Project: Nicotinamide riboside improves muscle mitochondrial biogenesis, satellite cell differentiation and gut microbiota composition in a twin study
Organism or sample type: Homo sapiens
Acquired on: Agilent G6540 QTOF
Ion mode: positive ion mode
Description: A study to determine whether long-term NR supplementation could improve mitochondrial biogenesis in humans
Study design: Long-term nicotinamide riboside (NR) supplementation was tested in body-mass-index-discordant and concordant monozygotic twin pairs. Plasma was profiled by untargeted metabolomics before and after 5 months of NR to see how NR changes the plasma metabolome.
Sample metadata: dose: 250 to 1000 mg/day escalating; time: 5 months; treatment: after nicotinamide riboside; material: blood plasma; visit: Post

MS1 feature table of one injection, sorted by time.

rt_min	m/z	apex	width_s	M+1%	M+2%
9.33	131.930	4.1e2	6	-	-
9.33	226.179	4.0e2	12	-	-
9.34	384.402	7.9e2	22	-	-
9.34	172.957	5.9e2	7	-	-
9.34	708.510	5.5e2	15	53	-
9.35	226.161	6.6e2	6	-	-
9.37	452.395	6.2e2	18	48	-
9.37	139.050	3.9e2	9	-	-
9.38	243.288	3.9e2	4	-	-
9.40	496.421	7.0e2	15	-	-
9.41	212.143	7.4e2	5	-	-
9.41	227.174	5.2e2	7	-	-
9.42	394.164	1.2e3	34	-	-
9.42	203.063	6.0e2	7	-	-
9.42	166.123	5.0e2	2	-	-
9.42	398.371	3.9e2	6	-	-
9.43	675.675	4.9e2	24	-	-
9.44	614.485	4.5e2	23	-	-
9.47	64.016	9.1e2	12	-	-
9.47	279.159	6.6e2	40	-	-
9.48	272.233	4.1e2	9	-	-
9.49	145.985	5.3e2	19	-	-
9.49	364.344	4.4e2	5	-	-
9.49	226.159	3.9e2	5	-	-
9.50	168.123	1.2e3	5	-	-
9.50	104.070	6.9e2	12	-	-
9.50	708.507	4.8e2	11	-	-
9.50	124.039	3.9e2	31	-	-
9.51	428.336	5.2e2	3	-	-
9.52	227.176	4.8e2	5	-	-
9.53	316.322	5.3e2	5	-	-
9.53	395.167	3.9e2	4	-	-
9.54	336.326	7.5e2	11	-	-
9.54	103.050	6.0e2	16	-	-
9.55	336.321	6.6e2	5	-	-
9.55	235.094	5.0e2	15	-	-
9.55	340.351	4.3e2	23	-	-
9.57	225.132	6.5e2	13	-	-
9.57	369.384	5.7e2	11	-	-
9.57	439.381	3.9e2	8	-	-
9.59	395.356	5.5e2	6	-	-
9.60	325.200	4.4e2	12	-	-
9.60	424.360	4.2e2	6	-	-
9.61	251.185	5.2e2	12	-	-
9.62	227.176	5.8e2	5	-	-
9.62	239.149	4.5e2	12	-	-
9.62	213.196	4.5e2	4	-	-
9.63	394.352	1.1e3	16	-	-
9.63	203.063	3.9e2	9	-	-
9.64	239.081	6.6e2	3	-	-
9.64	139.050	5.1e2	12	-	-
9.64	556.442	5.0e2	29	-	-
9.65	165.111	5.1e2	23	-	-
9.66	235.001	7.5e2	15	-	-
9.66	226.180	4.1e2	6	-	-
9.67	141.959	1.1e3	12	-	-
9.67	393.292	6.4e2	21	-	-
9.67	211.086	4.7e2	6	-	-
9.68	237.233	7.2e2	10	-	-
9.68	145.985	4.1e2	11	-	-
9.69	84.959	4.8e2	15	-	-
9.71	172.956	6.1e2	4	-	-
9.71	133.076	5.2e2	11	-	-
9.72	132.102	9.8e2	15	-	-
9.73	380.336	4.3e2	9	-	-
9.73	369.388	3.9e2	5	-	-
9.75	336.326	5.9e2	5	-	-
9.76	336.322	5.1e2	7	-	-
9.76	181.169	3.8e2	6	-	-
9.78	358.368	4.4e2	13	-	-
9.79	218.983	5.0e2	7	-	-
9.79	229.196	4.2e2	4	-	-
9.81	218.986	4.5e2	5	-	-
9.82	227.174	5.4e2	15	-	-
9.82	468.391	5.3e2	12	-	-
9.82	424.367	5.1e2	6	-	-
9.82	226.160	4.5e2	9	-	-
9.83	239.082	7.0e2	7	-	-
9.84	239.149	6.3e2	6	-	-
9.84	123.084	6.0e2	20	-	-
9.84	708.508	5.8e2	10	-	-
9.85	195.185	4.5e2	13	-	-
9.86	424.360	4.6e2	4	-	-
9.87	119.090	1.2e3	4	-	-
9.87	229.199	4.6e2	23	-	-
9.87	422.330	4.0e2	12	-	-
9.88	316.321	5.5e2	9	-	-
9.89	209.138	4.4e2	9	-	-
9.89	395.168	4.1e2	18	-	-
9.90	143.118	5.2e2	7	-	-
9.92	340.346	4.4e2	6	-	-
9.92	322.287	4.1e2	20	-	-
9.93	279.161	5.5e2	13	-	-
9.94	675.676	4.7e2	24	-	-
9.95	251.184	4.7e2	9	-	-
9.95	273.254	4.2e2	9	-	-
9.96	227.174	6.8e2	4	-	-
9.96	380.338	4.2e2	7	-	-
9.96	193.973	3.9e2	28	-	-
9.97	179.126	4.4e2	8	-	-
